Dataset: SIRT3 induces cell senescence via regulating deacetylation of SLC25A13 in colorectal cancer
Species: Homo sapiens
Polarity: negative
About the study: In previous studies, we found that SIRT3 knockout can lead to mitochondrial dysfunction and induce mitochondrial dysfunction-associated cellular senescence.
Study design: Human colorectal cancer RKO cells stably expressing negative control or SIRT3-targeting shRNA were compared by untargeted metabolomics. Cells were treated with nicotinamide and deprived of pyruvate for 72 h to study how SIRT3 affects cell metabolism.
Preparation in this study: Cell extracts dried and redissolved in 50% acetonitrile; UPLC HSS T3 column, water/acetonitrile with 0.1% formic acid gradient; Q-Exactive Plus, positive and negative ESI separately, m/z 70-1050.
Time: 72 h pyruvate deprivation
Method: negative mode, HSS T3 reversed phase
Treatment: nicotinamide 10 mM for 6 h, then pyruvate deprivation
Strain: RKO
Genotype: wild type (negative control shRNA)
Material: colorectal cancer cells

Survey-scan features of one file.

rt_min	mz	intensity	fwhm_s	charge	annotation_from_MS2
10.70	489.175	3.8e6	6	1	C25H29O10-
10.71	186.102	2.8e6	9	1
10.71	608.316	2.3e6	27	1
10.73	540.329	8.5e7	28	1
10.73	480.308	3.4e6	26	1
10.80	491.191	3.4e6	6	1
10.89	468.271	3.6e6	5	1
10.93	265.147	1.6e7	44	1
10.94	556.323	3.3e6	6	-	C25H51NO10P-
10.94	438.298	2.2e6	19	-
10.97	394.294	1.3e7	4	1
10.97	297.118	2.6e6	5	-	C11H21O9-
11.04	462.297	3.4e7	24	1	C23H45NO6P-
11.04	221.080	2.0e7	5	1
11.04	834.526	2.9e6	77	1	PS 40:6, C46H78NO10P [M-H]-
11.04	599.318	2.6e6	85	-	LPI 18:0, C27H53O12P [M-H]-
11.06	568.357	3.8e6	34	-
11.09	128.033	6.4e6	38	-
11.09	380.219	3.8e6	5	1
11.10	270.206	2.7e6	6	1	C15H28NO3-
11.17	510.281	4.3e6	6	1	LPC 14:1, C22H44NO7P [M+HCOO]-
11.19	473.180	2.3e6	7	1
11.27	566.344	6.9e7	20	1	LPC 18:1, C26H52NO7P [M+HCOO]-
11.27	253.143	2.1e7	5	1
11.27	209.153	7.8e6	5	1
11.27	506.322	2.4e6	19	1
11.28	128.033	6.2e6	74	-
11.28	491.190	3.0e6	5	1
11.30	89.023	9.5e6	39	-
11.30	422.326	5.0e6	4	1
11.36	830.588	5.9e6	83	-	PC 36:2, C44H84NO8P [M+HCOO]-
11.36	745.547	3.2e6	73	-	SM 34:2;O2, C39H77N2O6P [M+HCOO]-
11.38	747.563	8.8e6	68	1
11.38	803.560	3.7e6	82	-
11.38	496.303	2.9e6	5	1	C23H47NO8P-
11.41	293.175	3.7e6	6	1
11.43	112.984	5.5e6	73	-
11.45	424.245	3.5e6	5	-
11.45	778.555	3.0e6	82	-
11.45	524.334	2.8e6	18	1
